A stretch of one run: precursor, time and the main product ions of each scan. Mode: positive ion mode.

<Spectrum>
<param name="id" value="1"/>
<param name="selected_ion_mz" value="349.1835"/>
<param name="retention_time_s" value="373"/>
<mzs>340.6699 341.1718 349.1834 196.0823 341.6727 333.1228 167.0652 305.0924 347.2326 163.1479</mzs>
<intensities>100 44 22 16 9 6 4 3 3 3</intensities>
</Spectrum>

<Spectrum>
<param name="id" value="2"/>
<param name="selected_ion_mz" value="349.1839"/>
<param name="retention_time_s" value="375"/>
<mzs>340.6703 341.1721 349.1837 196.0829 341.6739 346.9562 347.2337 167.0656 222.9821 333.1252</mzs>
<intensities>100 47 19 19 11 6 6 5 5 5</intensities>
</Spectrum>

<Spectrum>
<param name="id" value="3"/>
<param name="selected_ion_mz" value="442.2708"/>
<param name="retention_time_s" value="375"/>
<mzs>304.0093 382.9276 288.9862 384.9253 306.0080 225.0914 210.0674 305.0130 290.9845 425.9701</mzs>
<intensities>100 56 41 31 27 18 15 14 10 8</intensities>
</Spectrum>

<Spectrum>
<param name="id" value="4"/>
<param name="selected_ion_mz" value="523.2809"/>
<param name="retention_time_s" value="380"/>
<mzs>523.2802 323.1028 163.1481 162.0553 349.1188 295.1075 324.1050 176.0701 341.1140 267.1124</mzs>
<intensities>100 33 11 9 8 7 7 6 5 4</intensities>
</Spectrum>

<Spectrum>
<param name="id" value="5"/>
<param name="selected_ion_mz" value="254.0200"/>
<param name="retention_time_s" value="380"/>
<mzs>254.0196 160.0866 146.0839 175.1099 246.1854 188.1190 131.0601 174.1020 190.0972 159.0790</mzs>
<intensities>100 13 13 11 5 5 5 4 4 3</intensities>
</Spectrum>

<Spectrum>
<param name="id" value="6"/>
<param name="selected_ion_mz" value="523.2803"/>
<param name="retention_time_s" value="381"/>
<mzs>523.2797 323.1026 163.1477 349.1176 162.0546 477.3069 295.1071 130.0974 176.0705 521.2968</mzs>
<intensities>100 38 15 10 9 9 8 7 7 7</intensities>
</Spectrum>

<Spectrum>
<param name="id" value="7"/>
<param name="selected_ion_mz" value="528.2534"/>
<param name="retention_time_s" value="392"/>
<mzs>528.2528 202.0643 338.0801 127.0323 170.0921 203.0675 168.0765 392.1270 326.0809 378.1119</mzs>
<intensities>100 41 11 9 6 4 4 3 3 3</intensities>
</Spectrum>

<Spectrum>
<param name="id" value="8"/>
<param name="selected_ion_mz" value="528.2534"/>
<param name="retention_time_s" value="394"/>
<mzs>528.2523 202.0641 338.0800 127.0320 170.0921 203.0674 168.0762 378.1121 326.0803 392.1267</mzs>
<intensities>100 42 12 9 6 4 3 3 3 3</intensities>
</Spectrum>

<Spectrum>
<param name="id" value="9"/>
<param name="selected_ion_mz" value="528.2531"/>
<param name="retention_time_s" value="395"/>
<mzs>528.2521 202.0644 338.0810 127.0322 170.0920 203.0667 168.0772 376.0960 378.1122 326.0801</mzs>
<intensities>100 47 13 10 8 5 4 3 3 3</intensities>
</Spectrum>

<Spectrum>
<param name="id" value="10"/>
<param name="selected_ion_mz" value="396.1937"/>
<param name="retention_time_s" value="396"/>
<mzs>396.1932 374.1981 374.7002 185.0980 196.0826 224.9939 225.9957 223.9882 144.0776 121.0639</mzs>
<intensities>100 26 16 10 9 8 6 5 5 5</intensities>
</Spectrum>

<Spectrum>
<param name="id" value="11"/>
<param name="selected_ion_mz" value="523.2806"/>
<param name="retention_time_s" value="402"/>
<mzs>523.2807 176.0705 348.2177 323.1024 163.1479 177.0735 295.1089 369.3272 162.0549 121.0639</mzs>
<intensities>100 22 7 6 6 4 3 2 2 2</intensities>
</Spectrum>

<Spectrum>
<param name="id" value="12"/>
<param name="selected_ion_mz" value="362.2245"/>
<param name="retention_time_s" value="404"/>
<mzs>362.2243 200.1434 214.1591 146.0963 215.1658 360.3083 228.1739</mzs>
<intensities>100 14 14 9 9 8 6</intensities>
</Spectrum>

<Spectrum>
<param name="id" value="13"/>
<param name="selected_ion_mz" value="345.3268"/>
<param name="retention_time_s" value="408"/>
<mzs>345.3263 70.0653</mzs>
<intensities>100 4</intensities>
</Spectrum>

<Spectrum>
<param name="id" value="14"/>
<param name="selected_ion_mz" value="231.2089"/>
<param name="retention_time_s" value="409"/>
<mzs>231.2090 96.0807 124.1121</mzs>
<intensities>100 3 3</intensities>
</Spectrum>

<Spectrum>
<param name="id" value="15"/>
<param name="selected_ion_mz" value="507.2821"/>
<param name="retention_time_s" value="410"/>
<mzs>505.3023 507.2858 70.0652 112.0871 160.0757 163.1485 130.0974 206.0450 114.1025 448.2347</mzs>
<intensities>100 42 36 34 23 10 9 7 6 6</intensities>
</Spectrum>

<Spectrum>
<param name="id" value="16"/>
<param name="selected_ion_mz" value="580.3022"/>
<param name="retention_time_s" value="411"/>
<mzs>580.3022 176.0706 521.7712 163.1482 267.9625 160.0757 394.8669 405.2381 323.1028 538.7982</mzs>
<intensities>100 25 19 8 7 7 6 5 5 5</intensities>
</Spectrum>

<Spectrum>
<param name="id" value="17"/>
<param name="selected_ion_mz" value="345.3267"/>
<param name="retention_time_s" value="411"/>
<mzs>345.3268 107.0851 70.0658 91.0547 119.0853</mzs>
<intensities>100 3 3 3 3</intensities>
</Spectrum>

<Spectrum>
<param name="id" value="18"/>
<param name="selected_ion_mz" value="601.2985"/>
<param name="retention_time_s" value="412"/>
<mzs>196.0829 197.0850 601.2982 206.0446 224.0553 196.1883 178.0498 138.0546 196.1704 198.0871</mzs>
<intensities>100 18 10 4 2 2 2 1 1 1</intensities>
</Spectrum>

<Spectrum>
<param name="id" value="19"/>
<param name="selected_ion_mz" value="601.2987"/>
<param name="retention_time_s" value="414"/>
<mzs>196.0834 197.0850 601.2982 206.0445 224.0552 196.1883 178.0496 198.0873 138.0545 196.1705</mzs>
<intensities>100 26 12 5 3 3 2 2 2 2</intensities>
</Spectrum>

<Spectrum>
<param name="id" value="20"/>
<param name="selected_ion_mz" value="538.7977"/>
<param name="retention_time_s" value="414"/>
<mzs>537.2961 521.7708 267.9616 394.8662 522.7747 141.0571 523.2809 196.0826 268.9648 491.2906</mzs>
<intensities>100 91 50 23 10 10 6 6 6 6</intensities>
</Spectrum>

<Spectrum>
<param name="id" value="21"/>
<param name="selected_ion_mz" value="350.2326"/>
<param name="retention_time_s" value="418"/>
<mzs>350.2327 196.0828 348.1825 347.6831 288.2322 163.1477 348.6825</mzs>
<intensities>100 11 11 9 9 5 4</intensities>
</Spectrum>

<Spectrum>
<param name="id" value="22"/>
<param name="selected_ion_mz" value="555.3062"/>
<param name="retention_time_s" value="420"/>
<mzs>196.0827 555.3061 553.2911 323.1025 163.1483 162.0549 537.2953 197.0849 295.1073 176.0702</mzs>
<intensities>100 70 13 12 11 9 8 6 6 5</intensities>
</Spectrum>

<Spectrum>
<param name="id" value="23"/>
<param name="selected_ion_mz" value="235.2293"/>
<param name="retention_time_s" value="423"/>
<mzs>235.2288 214.2051 165.0542 195.0646 95.0854 81.0702</mzs>
<intensities>100 3 3 2 2 1</intensities>
</Spectrum>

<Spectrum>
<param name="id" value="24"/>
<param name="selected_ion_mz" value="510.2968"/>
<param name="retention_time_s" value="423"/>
<mzs>510.2962 481.2699 482.2729 507.2859 508.2890 160.0752 163.1479 464.2438 483.2755 478.2587</mzs>
<intensities>100 83 25 13 8 7 7 6 5 4</intensities>
</Spectrum>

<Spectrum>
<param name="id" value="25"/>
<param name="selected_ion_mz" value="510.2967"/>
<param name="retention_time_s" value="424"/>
<mzs>510.2965 481.2697 482.2727 507.2863 508.2888 160.0756 163.1481 464.2452 161.0714 483.2765</mzs>
<intensities>100 84 23 13 9 8 7 6 5 4</intensities>
</Spectrum>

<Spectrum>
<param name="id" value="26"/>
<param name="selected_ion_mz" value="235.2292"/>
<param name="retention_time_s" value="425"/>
<mzs>235.2289 195.0651 214.2052 165.0544</mzs>
<intensities>100 4 4 3</intensities>
</Spectrum>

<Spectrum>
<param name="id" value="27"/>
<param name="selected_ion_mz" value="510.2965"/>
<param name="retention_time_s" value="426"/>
<mzs>510.2962 481.2694 482.2733 507.2864 160.0755 508.2875 163.1480 464.2434 161.0715 483.2775</mzs>
<intensities>100 83 25 15 11 11 10 7 6 4</intensities>
</Spectrum>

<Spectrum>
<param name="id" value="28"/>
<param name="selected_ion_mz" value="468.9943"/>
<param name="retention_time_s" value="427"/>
<mzs>221.9909 223.9888 143.0726 200.9730 198.9750 450.9836 468.9941 452.9819 448.9857 222.9937</mzs>
<intensities>100 99 68 33 32 26 20 12 11 10</intensities>
</Spectrum>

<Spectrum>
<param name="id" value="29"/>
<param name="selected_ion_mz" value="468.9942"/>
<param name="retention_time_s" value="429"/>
<mzs>221.9909 223.9889 143.0726 200.9730 198.9750 450.9837 468.9944 222.9938 452.9820 134.0722</mzs>
<intensities>100 97 75 31 30 24 17 12 12 10</intensities>
</Spectrum>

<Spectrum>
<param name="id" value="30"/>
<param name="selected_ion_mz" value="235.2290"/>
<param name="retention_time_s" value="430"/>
<mzs>235.2291 234.2214 234.7225</mzs>
<intensities>100 18 6</intensities>
</Spectrum>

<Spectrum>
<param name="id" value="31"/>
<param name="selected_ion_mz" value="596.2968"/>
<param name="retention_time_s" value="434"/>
<mzs>596.2971 594.3179 180.0878 196.0828 519.2855 190.0864 163.1478 328.1296 249.0869 414.1299</mzs>
<intensities>100 25 20 19 16 14 13 12 11 8</intensities>
</Spectrum>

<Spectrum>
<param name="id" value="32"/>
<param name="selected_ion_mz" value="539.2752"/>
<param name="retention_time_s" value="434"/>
<mzs>539.2749 537.2950 163.1478 510.2480 160.0753 511.2520 164.1513 521.2647 523.2791 310.0709</mzs>
<intensities>100 59 36 26 15 8 5 5 4 4</intensities>
</Spectrum>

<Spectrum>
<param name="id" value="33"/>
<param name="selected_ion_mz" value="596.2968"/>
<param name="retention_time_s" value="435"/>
<mzs>596.2966 519.2853 594.3177 520.2888 196.0826 190.0858 163.1473 319.1075 328.1285 180.0876</mzs>
<intensities>100 90 48 32 20 18 18 12 12 10</intensities>
</Spectrum>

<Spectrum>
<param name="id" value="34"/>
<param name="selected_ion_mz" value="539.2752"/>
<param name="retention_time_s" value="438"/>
<mzs>539.2750 537.2960 239.0812 241.0965 240.0883 163.1480 160.0754 521.8928 523.2798 519.8939</mzs>
<intensities>100 44 26 25 16 14 11 7 7 7</intensities>
</Spectrum>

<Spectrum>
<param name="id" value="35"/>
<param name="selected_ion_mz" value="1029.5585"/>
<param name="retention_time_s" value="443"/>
<mzs>523.2805 507.2859 524.2838 508.2889 509.2933 525.2880 510.2954</mzs>
<intensities>100 86 31 27 7 6 1</intensities>
</Spectrum>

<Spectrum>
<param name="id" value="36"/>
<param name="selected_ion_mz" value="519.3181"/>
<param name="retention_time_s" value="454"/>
<mzs>461.2792 477.2743 160.0751 163.1476 187.0860 489.2743 462.2825 503.2897 305.0916 225.1015</mzs>
<intensities>100 41 40 28 28 27 26 26 24 16</intensities>
</Spectrum>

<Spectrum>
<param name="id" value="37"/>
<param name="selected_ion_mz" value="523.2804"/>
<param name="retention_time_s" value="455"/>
<mzs>521.3018 523.2813 477.2752 461.2804 305.0922 160.0755 163.1480 478.2786 462.2836 187.0865</mzs>
<intensities>100 96 13 11 6 5 5 4 4 3</intensities>
</Spectrum>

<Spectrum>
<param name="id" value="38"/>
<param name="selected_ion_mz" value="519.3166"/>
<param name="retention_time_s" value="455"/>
<mzs>461.2792 160.0752 187.0860 477.2743 503.2902 489.2741 462.2826 163.1476 225.1015 305.0917</mzs>
<intensities>100 43 28 28 28 27 26 25 15 11</intensities>
</Spectrum>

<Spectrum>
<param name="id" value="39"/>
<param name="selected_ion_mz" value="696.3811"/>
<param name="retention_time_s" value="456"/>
<mzs>185.0977 696.3812 186.1031 230.0953 229.0877 616.4139 126.0242 187.0950 127.0315 617.4186</mzs>
<intensities>100 32 12 9 8 5 4 4 3 2</intensities>
</Spectrum>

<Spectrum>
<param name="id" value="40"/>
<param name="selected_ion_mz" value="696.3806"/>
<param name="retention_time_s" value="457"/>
<mzs>185.0976 696.3814 186.1022 230.0951 229.0870 616.4152 126.0245 127.0322 187.0942</mzs>
<intensities>100 37 14 9 8 5 4 4 3</intensities>
</Spectrum>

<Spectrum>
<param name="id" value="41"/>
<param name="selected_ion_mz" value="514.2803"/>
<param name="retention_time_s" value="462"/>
<mzs>514.2798 348.2162 468.2749 163.1472</mzs>
<intensities>100 12 8 6</intensities>
</Spectrum>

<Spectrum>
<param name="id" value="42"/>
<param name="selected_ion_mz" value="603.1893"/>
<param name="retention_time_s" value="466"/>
<mzs>603.1895 601.1911 196.0826 555.1852 557.1841 569.2853 163.1478 174.0546 556.1893 558.1880</mzs>
<intensities>100 90 14 9 8 6 5 4 3 3</intensities>
</Spectrum>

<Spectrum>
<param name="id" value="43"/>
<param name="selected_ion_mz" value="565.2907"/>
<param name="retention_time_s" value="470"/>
<mzs>565.2916 461.2803 462.2835 503.2910 459.2646 504.2939 519.2857 487.2600 160.0756 463.2861</mzs>
<intensities>100 40 13 12 5 4 3 2 2 2</intensities>
</Spectrum>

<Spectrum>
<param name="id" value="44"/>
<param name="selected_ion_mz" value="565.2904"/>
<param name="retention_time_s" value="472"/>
<mzs>565.2911 461.2795 462.2828 503.2903 459.2641 504.2937 519.2853 487.2595 160.0752 463.2866</mzs>
<intensities>100 40 13 12 5 4 3 2 2 2</intensities>
</Spectrum>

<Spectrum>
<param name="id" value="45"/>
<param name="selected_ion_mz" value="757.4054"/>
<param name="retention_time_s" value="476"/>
<mzs>196.0823 757.4058 565.2540 163.1476 358.2010 196.0600 406.2220 521.2638 428.2066 566.2579</mzs>
<intensities>100 46 25 24 24 19 11 10 8 8</intensities>
</Spectrum>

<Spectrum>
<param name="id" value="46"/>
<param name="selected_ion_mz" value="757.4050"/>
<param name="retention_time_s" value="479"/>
<mzs>196.0822 757.4061 163.1477 565.2541 358.2012 196.0598 521.2642 428.2058 566.2573 593.2493</mzs>
<intensities>100 50 27 26 26 24 12 9 8 8</intensities>
</Spectrum>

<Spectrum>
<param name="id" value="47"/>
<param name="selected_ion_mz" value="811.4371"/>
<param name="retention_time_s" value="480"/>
<mzs>406.2221 407.2256 386.2322 362.2325 405.2387 387.2355 408.2294 224.0552 163.1475 388.2122</mzs>
<intensities>100 23 13 4 4 4 3 3 2 1</intensities>
</Spectrum>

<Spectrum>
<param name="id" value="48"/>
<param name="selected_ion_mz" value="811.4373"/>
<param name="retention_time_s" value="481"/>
<mzs>406.2219 407.2252 386.2318 388.2112 405.2381 224.0546 387.2357 163.1470 362.2318 370.2011</mzs>
<intensities>100 23 16 7 7 6 4 4 4 4</intensities>
</Spectrum>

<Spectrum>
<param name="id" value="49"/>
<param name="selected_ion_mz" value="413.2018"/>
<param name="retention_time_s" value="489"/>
<mzs>99.0438 413.2021 315.1656 100.0474 191.1796 384.2168 229.1474 275.1020 220.1059 135.1163</mzs>
<intensities>100 61 8 5 5 3 3 3 3 3</intensities>
</Spectrum>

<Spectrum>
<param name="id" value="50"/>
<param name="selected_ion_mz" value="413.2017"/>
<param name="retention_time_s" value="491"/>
<mzs>99.0438 413.2024 315.1661 100.0475 191.1792 327.1827 405.2168 317.1626 411.2834 229.1470</mzs>
<intensities>100 75 8 6 5 5 4 4 4 4</intensities>
</Spectrum>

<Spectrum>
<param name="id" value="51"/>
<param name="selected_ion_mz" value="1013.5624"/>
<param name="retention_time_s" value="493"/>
<mzs>507.2857 508.2888 1013.5657 509.2919</mzs>
<intensities>100 32 16 6</intensities>
</Spectrum>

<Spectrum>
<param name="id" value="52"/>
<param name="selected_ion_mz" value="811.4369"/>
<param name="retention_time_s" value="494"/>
<mzs>811.4380 749.4374 163.1477 750.4418 406.2224 629.2709 224.0552 751.4443 466.2436 705.4465</mzs>
<intensities>100 29 20 15 9 4 4 3 3 2</intensities>
</Spectrum>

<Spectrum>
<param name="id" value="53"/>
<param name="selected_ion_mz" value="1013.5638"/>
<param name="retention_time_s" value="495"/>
<mzs>507.2852 508.2886 1013.5646 509.2924</mzs>
<intensities>100 31 16 5</intensities>
</Spectrum>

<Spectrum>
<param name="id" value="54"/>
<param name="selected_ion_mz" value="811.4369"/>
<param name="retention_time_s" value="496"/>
<mzs>811.4379 749.4374 163.1474 750.4410 406.2220 629.2704 224.0551 751.4451 705.4476 611.2616</mzs>
<intensities>100 28 20 14 10 5 4 4 2 2</intensities>
</Spectrum>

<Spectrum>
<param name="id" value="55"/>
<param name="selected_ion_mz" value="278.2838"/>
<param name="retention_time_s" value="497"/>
<mzs>278.2838 84.0805</mzs>
<intensities>100 26</intensities>
</Spectrum>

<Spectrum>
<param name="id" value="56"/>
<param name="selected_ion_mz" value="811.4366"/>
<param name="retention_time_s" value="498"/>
<mzs>811.4374 749.4373 163.1475 224.0551 750.4406 406.2224 206.0442 629.2699 751.4439 164.1514</mzs>
<intensities>100 29 21 14 13 10 6 5 4 3</intensities>
</Spectrum>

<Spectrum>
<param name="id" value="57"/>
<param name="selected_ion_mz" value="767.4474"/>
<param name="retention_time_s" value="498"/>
<mzs>224.0549 206.0442 348.2164 388.2114 163.1477 178.0493 420.2379 225.0581 349.2205 389.2156</mzs>
<intensities>100 39 32 29 15 14 14 11 7 6</intensities>
</Spectrum>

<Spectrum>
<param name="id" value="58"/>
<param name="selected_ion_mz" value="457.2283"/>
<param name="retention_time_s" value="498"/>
<mzs>457.2289 243.1612 225.1017 311.1882 386.2325 207.1848 441.2534 99.0432 233.1634 148.1109</mzs>
<intensities>100 20 20 18 18 13 13 13 12 11</intensities>
</Spectrum>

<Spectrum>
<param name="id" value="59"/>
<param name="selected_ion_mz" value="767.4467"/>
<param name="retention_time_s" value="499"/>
<mzs>224.0546 206.0440 348.2163 388.2111 163.1475 178.0492 225.0579 420.2373 349.2195 389.2150</mzs>
<intensities>100 45 33 26 16 16 11 11 7 6</intensities>
</Spectrum>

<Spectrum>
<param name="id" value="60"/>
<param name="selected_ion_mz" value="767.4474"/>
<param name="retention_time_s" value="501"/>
<mzs>224.0549 206.0442 388.2117 348.2169 163.1477 178.0493 420.2383 225.0585 389.2152 196.0825</mzs>
<intensities>100 39 30 29 15 13 12 9 6 6</intensities>
</Spectrum>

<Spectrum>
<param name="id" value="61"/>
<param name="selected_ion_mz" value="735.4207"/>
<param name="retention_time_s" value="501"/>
<mzs>224.0549 206.0441 388.2119 163.1476 178.0495 225.0579 180.0647 207.0478 389.2154 348.2177</mzs>
<intensities>100 45 19 17 16 11 6 5 4 4</intensities>
</Spectrum>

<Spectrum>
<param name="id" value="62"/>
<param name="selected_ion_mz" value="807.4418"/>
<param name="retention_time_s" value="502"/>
<mzs>224.0548 206.0444 163.1476 388.2119 178.0494 225.0584 749.4375 180.0653 389.2151 207.0482</mzs>
<intensities>100 40 18 18 13 10 6 4 4 4</intensities>
</Spectrum>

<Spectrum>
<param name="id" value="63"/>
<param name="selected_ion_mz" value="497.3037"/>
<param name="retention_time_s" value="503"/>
<mzs>497.3046 109.1011 397.2527 224.0549 280.1729 171.0839 224.1102 206.0450 163.1476 184.0726</mzs>
<intensities>100 13 12 11 10 9 9 7 7 6</intensities>
</Spectrum>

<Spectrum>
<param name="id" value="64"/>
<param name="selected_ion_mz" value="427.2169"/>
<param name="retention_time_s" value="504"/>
<mzs>99.0436 427.2176 329.1807 243.1616 331.1780 100.0471 87.0259 245.1588 330.1837 293.2040</mzs>
<intensities>100 89 22 16 7 6 5 5 4 4</intensities>
</Spectrum>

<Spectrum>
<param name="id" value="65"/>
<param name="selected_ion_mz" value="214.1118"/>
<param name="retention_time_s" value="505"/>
<mzs>99.0437 214.1120 87.0262 140.0975 182.0996 210.1306 100.0475 178.0831 89.0150 140.0526</mzs>
<intensities>100 94 13 12 11 11 6 6 6 5</intensities>
</Spectrum>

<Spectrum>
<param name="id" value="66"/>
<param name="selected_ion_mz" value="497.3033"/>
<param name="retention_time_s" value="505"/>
<mzs>497.3043 109.1005 397.2514 224.1101 280.1728 495.2861 171.0834 163.1476 224.0542 72.0800</mzs>
<intensities>100 16 13 11 10 10 9 7 7 6</intensities>
</Spectrum>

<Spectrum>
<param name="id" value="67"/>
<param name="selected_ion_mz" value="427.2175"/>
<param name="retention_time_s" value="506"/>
<mzs>99.0438 427.2182 329.1805 243.1618 331.1777 100.0470 87.0260 245.1591 293.2044 330.1839</mzs>
<intensities>100 81 40 30 13 10 10 9 7 7</intensities>
</Spectrum>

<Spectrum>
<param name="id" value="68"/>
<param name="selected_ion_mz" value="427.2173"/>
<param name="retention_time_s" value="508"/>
<mzs>99.0438 427.2185 329.1808 243.1619 331.1779 100.0471 87.0260 245.1593 330.1841 293.2046</mzs>
<intensities>100 81 38 27 12 9 9 8 7 7</intensities>
</Spectrum>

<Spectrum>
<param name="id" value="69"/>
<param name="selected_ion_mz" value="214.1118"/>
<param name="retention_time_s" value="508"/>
<mzs>99.0437 214.1120 87.0260 210.1306 182.0994 140.0974 178.0831 89.0150 100.0471 81.0698</mzs>
<intensities>100 93 14 12 11 10 6 5 5 4</intensities>
</Spectrum>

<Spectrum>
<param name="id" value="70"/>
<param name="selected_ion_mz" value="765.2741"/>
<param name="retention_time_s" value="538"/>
<mzs>386.2325 189.1635 387.2365 119.0856 224.0909 190.1662 198.0761 388.2395 133.1008 163.1482</mzs>
<intensities>100 31 23 6 4 4 3 2 2 2</intensities>
</Spectrum>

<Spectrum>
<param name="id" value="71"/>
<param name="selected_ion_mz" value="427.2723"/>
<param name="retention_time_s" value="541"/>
<mzs>99.0436 329.2349 427.2720 206.0441 370.2008 178.0491 331.2326 224.0541 330.2388 163.1473</mzs>
<intensities>100 54 47 21 20 17 15 14 10 9</intensities>
</Spectrum>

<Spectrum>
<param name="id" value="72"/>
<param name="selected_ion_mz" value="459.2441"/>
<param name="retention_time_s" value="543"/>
<mzs>99.0436 361.2067 459.2434 456.2347 101.0417 363.2039 457.2390 362.2098 442.3311 154.0680</mzs>
<intensities>100 65 51 29 26 19 14 12 10 10</intensities>
</Spectrum>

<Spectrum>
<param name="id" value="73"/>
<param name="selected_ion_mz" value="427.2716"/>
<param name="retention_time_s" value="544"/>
<mzs>99.0436 329.2352 427.2720 206.0439 178.0493 370.2017 331.2327 224.0547 330.2384 298.1922</mzs>
<intensities>100 60 49 26 21 20 17 14 13 11</intensities>
</Spectrum>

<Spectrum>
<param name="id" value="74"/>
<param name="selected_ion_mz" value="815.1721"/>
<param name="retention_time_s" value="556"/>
<mzs>386.2320 189.1630 387.2353 119.0850 190.1663 224.0912 388.2385 198.0759 133.1004</mzs>
<intensities>100 27 24 5 3 3 3 2 1</intensities>
</Spectrum>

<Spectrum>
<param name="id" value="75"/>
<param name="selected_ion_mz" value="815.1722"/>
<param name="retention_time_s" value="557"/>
<mzs>386.2320 189.1630 387.2355 119.0849 190.1663 224.0909 388.2383 198.0753 133.1007 152.0701</mzs>
<intensities>100 30 25 6 4 4 3 3 1 1</intensities>
</Spectrum>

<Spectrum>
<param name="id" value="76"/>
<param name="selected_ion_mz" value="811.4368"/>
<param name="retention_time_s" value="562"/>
<mzs>386.2320 189.1631 387.2353 119.0853 811.4401 224.0914 198.0755 190.1663 388.2372 191.1789</mzs>
<intensities>100 26 15 4 4 3 2 2 1 1</intensities>
</Spectrum>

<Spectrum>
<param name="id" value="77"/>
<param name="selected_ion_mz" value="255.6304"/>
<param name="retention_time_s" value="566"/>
<mzs>99.0438 98.0052 129.0474 86.0054 192.1113</mzs>
<intensities>100 33 30 14 11</intensities>
</Spectrum>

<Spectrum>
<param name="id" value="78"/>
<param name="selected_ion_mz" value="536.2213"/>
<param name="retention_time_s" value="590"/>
<mzs>113.0593 422.1964 261.1115 423.2004 184.0728 160.0748 114.0622 501.2753 134.0963 104.1074</mzs>
<intensities>100 43 15 10 9 6 6 6 5 3</intensities>
</Spectrum>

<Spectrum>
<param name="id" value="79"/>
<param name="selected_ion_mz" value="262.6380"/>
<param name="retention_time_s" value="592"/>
<mzs>99.0435 199.1199 200.1187 129.0472 98.0052 69.0695 100.0468 109.0638</mzs>
<intensities>100 34 9 8 7 7 5 5</intensities>
</Spectrum>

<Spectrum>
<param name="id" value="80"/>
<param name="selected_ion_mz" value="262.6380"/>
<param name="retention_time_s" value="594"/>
<mzs>99.0434 199.1192 200.1183 98.0054 129.0474 100.0467 93.0693 69.0693 107.0846 105.0693</mzs>
<intensities>100 31 10 9 8 6 5 5 4 4</intensities>
</Spectrum>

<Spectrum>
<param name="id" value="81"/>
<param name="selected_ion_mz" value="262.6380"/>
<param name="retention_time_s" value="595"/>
<mzs>99.0435 199.1196 200.1184 98.0056 129.0477 69.0698 100.0469 105.0692 119.0850 95.0848</mzs>
<intensities>100 34 12 10 10 5 5 5 4 4</intensities>
</Spectrum>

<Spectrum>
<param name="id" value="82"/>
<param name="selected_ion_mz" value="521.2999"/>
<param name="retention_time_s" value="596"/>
<mzs>184.0725 99.0434 426.2335 298.1925 262.2157 396.2296 124.9991 86.0960 185.0759 270.1978</mzs>
<intensities>100 72 42 21 15 8 7 6 5 5</intensities>
</Spectrum>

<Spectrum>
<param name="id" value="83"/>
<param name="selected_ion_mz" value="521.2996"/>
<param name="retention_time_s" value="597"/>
<mzs>99.0435 184.0726 426.2334 298.1924 262.2157 396.2294 270.1977 124.9991 428.2314 86.0961</mzs>
<intensities>100 75 59 31 21 10 7 6 5 5</intensities>
</Spectrum>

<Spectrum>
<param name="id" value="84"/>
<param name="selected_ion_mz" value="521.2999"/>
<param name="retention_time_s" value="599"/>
<mzs>99.0435 426.2332 184.0725 298.1925 262.2157 396.2294 270.1978 428.2310 124.9992 427.2367</mzs>
<intensities>100 61 54 33 20 10 8 5 4 4</intensities>
</Spectrum>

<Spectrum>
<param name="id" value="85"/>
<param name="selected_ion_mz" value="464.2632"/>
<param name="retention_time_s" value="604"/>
<mzs>464.2647 368.2451 99.0436 258.1254 276.1451 163.1479 262.1483 231.1190 240.1248 177.1275</mzs>
<intensities>100 25 24 15 14 7 6 6 5 5</intensities>
</Spectrum>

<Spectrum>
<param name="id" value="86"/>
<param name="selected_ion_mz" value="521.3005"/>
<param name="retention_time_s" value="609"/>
<mzs>99.0434 426.2332 298.1923 262.2156 184.0724 396.2293 270.1975 428.2310 427.2365 234.2208</mzs>
<intensities>100 63 36 20 13 10 8 5 4 3</intensities>
</Spectrum>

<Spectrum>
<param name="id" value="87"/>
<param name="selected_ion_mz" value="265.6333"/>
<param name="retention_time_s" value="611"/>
<mzs>99.0435 199.1194 200.1184 100.0470 98.0054 188.0523 129.0471 69.0695 105.0692 119.0850</mzs>
<intensities>100 38 29 11 9 8 7 5 5 5</intensities>
</Spectrum>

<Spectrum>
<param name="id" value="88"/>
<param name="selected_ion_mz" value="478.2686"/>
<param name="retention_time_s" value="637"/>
<mzs>478.2695 298.2371 299.2399 238.2152 434.3254</mzs>
<intensities>100 74 10 6 5</intensities>
</Spectrum>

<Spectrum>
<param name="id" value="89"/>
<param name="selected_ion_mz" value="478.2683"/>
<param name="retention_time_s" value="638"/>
<mzs>478.2687 298.2369 299.2405 434.3267 238.2162</mzs>
<intensities>100 48 5 5 4</intensities>
</Spectrum>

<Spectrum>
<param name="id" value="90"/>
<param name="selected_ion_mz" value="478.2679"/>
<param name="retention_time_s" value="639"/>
<mzs>478.2687 298.2369 299.2409 238.2174</mzs>
<intensities>100 31 5 4</intensities>
</Spectrum>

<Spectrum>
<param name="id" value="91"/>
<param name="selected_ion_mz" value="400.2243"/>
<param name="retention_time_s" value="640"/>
<mzs>99.0434 340.2032 302.1877 400.2247 342.2012 206.1904 341.2059 100.0460 304.1851 107.0843</mzs>
<intensities>100 40 16 16 12 11 9 6 5 5</intensities>
</Spectrum>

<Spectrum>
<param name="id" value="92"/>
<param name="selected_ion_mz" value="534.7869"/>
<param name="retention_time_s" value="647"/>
<mzs>534.7886 184.0727 532.2794 533.2865 525.7840 294.1891 203.9922</mzs>
<intensities>100 32 15 8 6 6 5</intensities>
</Spectrum>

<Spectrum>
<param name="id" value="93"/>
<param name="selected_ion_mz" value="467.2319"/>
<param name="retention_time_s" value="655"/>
<mzs>449.2214 467.2318 450.2252 421.2866 451.2290 317.2108 465.3793 153.0540 163.1471 109.1007</mzs>
<intensities>100 38 31 7 5 4 4 4 3 3</intensities>
</Spectrum>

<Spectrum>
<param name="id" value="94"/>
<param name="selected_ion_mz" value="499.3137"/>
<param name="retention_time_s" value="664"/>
<mzs>499.3142 151.1472 302.2084 497.3588 95.0854 98.0960</mzs>
<intensities>100 6 3 3 3 2</intensities>
</Spectrum>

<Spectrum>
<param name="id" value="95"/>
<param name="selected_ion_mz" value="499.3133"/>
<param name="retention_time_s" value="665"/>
<mzs>499.3141 151.1473 95.0856 302.2084 249.1598 109.1004 121.1009</mzs>
<intensities>100 5 4 3 2 2 2</intensities>
</Spectrum>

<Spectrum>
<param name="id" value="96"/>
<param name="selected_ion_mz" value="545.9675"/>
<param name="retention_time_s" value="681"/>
<mzs>143.0632 112.0210 187.9788 184.0723 545.9683 189.9760 86.0057 543.9721 104.1070 191.1795</mzs>
<intensities>100 60 37 34 29 27 22 15 14 9</intensities>
</Spectrum>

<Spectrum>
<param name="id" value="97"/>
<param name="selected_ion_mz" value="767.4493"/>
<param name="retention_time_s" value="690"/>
<mzs>384.2292 386.2271 385.2330 116.0699 383.2193 387.2303 767.4468 135.1165 121.1004 382.2135</mzs>
<intensities>100 28 22 21 10 5 3 3 2 2</intensities>
</Spectrum>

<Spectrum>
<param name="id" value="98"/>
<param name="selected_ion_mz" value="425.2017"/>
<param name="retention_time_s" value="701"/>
<mzs>99.0435 425.2015 327.1650 291.1884 329.1622 100.0469 328.1679 248.1465 292.1913 382.2140</mzs>
<intensities>100 45 28 14 8 6 5 4 2 2</intensities>
</Spectrum>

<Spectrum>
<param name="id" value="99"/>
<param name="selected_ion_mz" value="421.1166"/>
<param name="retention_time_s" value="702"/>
<mzs>99.0434 421.1163 419.1185 327.1645 291.1875 418.2584 419.2594 109.1005 248.1467 95.0853</mzs>
<intensities>100 56 50 45 15 7 4 4 4 4</intensities>
</Spectrum>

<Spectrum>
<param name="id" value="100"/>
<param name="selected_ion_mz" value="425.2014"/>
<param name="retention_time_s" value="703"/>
<mzs>99.0436 425.2021 327.1652 291.1885 329.1626 100.0471 328.1683 248.1465 292.1915 110.0961</mzs>
<intensities>100 46 28 15 9 6 5 4 2 1</intensities>
</Spectrum>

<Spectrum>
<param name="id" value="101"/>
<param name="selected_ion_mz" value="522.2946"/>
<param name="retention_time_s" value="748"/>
<mzs>522.2960 462.2749 464.2724 338.2690 463.2780 194.1535</mzs>
<intensities>100 29 9 8 7 4</intensities>
</Spectrum>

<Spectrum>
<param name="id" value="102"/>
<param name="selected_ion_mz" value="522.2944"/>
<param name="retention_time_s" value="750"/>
<mzs>522.2953 462.2749 338.2689 464.2728 463.2793 134.0960 159.1153 194.1536</mzs>
<intensities>100 28 12 8 8 5 4 4</intensities>
</Spectrum>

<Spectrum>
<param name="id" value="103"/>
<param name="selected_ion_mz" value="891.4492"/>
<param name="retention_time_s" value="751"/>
<mzs>515.2247 402.2271 516.2286 396.2299 517.2308 403.2305 395.1958 116.0698 191.1788 374.2319</mzs>
<intensities>100 40 27 6 5 4 3 3 2 2</intensities>
</Spectrum>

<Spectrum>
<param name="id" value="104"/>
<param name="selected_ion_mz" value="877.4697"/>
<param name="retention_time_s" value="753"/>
<mzs>515.2247 385.2346 516.2284 191.1785 386.2377 388.2475 877.4727 517.2308 402.2272 325.2138</mzs>
<intensities>100 42 27 11 9 6 6 5 5 4</intensities>
</Spectrum>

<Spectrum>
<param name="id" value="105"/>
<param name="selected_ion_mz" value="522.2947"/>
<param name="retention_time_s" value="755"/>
<mzs>522.2961 462.2756 134.0962 464.2731 463.2771 338.2701 180.1021 502.2717 194.0990 222.0957</mzs>
<intensities>100 27 10 8 7 5 5 4 4 4</intensities>
</Spectrum>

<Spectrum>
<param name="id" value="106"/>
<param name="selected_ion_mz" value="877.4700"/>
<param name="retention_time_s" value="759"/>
<mzs>515.2251 385.2343 283.2051 516.2286 365.1295 477.3189 386.2382 284.2091 493.2438 226.9888</mzs>
<intensities>100 44 33 28 18 16 9 9 8 8</intensities>
</Spectrum>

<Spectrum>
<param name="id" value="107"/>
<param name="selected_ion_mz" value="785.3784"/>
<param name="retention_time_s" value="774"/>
<mzs>385.2342 386.2367 184.0724 423.1326 421.1340 384.2288 107.0485 387.2405 398.2661 283.2045</mzs>
<intensities>100 26 22 17 16 12 5 5 4 4</intensities>
</Spectrum>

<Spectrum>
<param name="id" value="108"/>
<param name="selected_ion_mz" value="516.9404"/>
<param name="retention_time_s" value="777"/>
<mzs>242.9735 244.9705 179.0019 206.9968 143.0253 180.9992 208.9939 246.9677 516.9418 243.9767</mzs>
<intensities>100 83 50 38 27 25 19 15 12 8</intensities>
</Spectrum>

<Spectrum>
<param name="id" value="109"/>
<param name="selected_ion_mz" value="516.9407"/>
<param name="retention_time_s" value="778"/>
<mzs>242.9736 244.9706 179.0020 206.9968 143.0253 180.9988 208.9941 246.9681 516.9420 243.9772</mzs>
<intensities>100 78 50 41 27 25 20 14 12 9</intensities>
</Spectrum>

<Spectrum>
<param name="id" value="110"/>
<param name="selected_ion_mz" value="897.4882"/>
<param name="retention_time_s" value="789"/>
<mzs>837.4692 838.4728 191.1788 897.4897 471.3006 839.4759 533.2721 461.1299 505.2704 442.2926</mzs>
<intensities>100 57 20 19 16 16 12 8 7 6</intensities>
</Spectrum>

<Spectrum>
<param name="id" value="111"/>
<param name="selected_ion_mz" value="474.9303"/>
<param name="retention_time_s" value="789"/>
<mzs>255.9512 257.9482 132.9742 183.9977 474.9319 185.9947 134.9710 201.9947 86.0058 259.9453</mzs>
<intensities>100 91 87 81 47 23 23 21 19 18</intensities>
</Spectrum>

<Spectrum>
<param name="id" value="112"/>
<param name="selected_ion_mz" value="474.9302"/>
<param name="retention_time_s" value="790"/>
<mzs>255.9511 257.9483 132.9742 183.9975 474.9314 185.9948 201.9946 134.9710 472.9341 203.9918</mzs>
<intensities>100 95 80 78 49 22 20 19 18 18</intensities>
</Spectrum>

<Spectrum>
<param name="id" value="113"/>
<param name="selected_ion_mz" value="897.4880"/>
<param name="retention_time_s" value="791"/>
<mzs>461.1294 401.1084 837.4694 381.1245 379.1263 463.1277 403.1068 838.4726 123.1163 462.1331</mzs>
<intensities>100 77 49 47 45 42 32 27 20 16</intensities>
</Spectrum>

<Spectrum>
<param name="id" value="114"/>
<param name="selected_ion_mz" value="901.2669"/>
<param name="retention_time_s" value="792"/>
<mzs>461.1294 463.1276 401.1083 403.1063 462.1325 464.1310 381.1244 402.1117 837.4694 404.1100</mzs>
<intensities>100 94 77 70 24 20 19 16 14 13</intensities>
</Spectrum>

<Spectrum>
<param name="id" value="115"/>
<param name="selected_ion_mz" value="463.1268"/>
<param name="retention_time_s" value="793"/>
<mzs>403.1062 401.1080 402.1116 404.1099 463.1278 461.1292 420.3109 123.1162 388.2850 405.1136</mzs>
<intensities>100 87 23 21 16 13 5 5 4 2</intensities>
</Spectrum>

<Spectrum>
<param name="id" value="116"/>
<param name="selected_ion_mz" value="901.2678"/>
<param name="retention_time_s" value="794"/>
<mzs>461.1299 463.1280 401.1085 403.1066 462.1331 381.1246 464.1311 402.1118 404.1099 837.4702</mzs>
<intensities>100 93 78 71 24 20 19 16 14 8</intensities>
</Spectrum>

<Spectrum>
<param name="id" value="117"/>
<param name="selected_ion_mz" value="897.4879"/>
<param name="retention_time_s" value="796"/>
<mzs>461.1297 401.1082 381.1246 379.1264 463.1277 403.1065 123.1163 462.1330 837.4693 380.1300</mzs>
<intensities>100 77 54 52 40 32 21 15 13 13</intensities>
</Spectrum>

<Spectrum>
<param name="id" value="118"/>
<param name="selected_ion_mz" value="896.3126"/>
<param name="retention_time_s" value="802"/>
<mzs>461.1295 379.1264 381.1245 401.1082 123.1163 380.1301 463.1279 382.1281 403.1063 462.1332</mzs>
<intensities>100 91 85 77 35 20 17 16 13 12</intensities>
</Spectrum>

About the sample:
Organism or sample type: Dendrilla (sponge)
Setting: Solomon Islands
Material: frozen sponge tissue
Method: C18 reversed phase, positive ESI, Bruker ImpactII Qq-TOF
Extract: dichloromethane-methanol (1:1)
Study: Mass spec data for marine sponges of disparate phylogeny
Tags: Marine sponge, Natural products
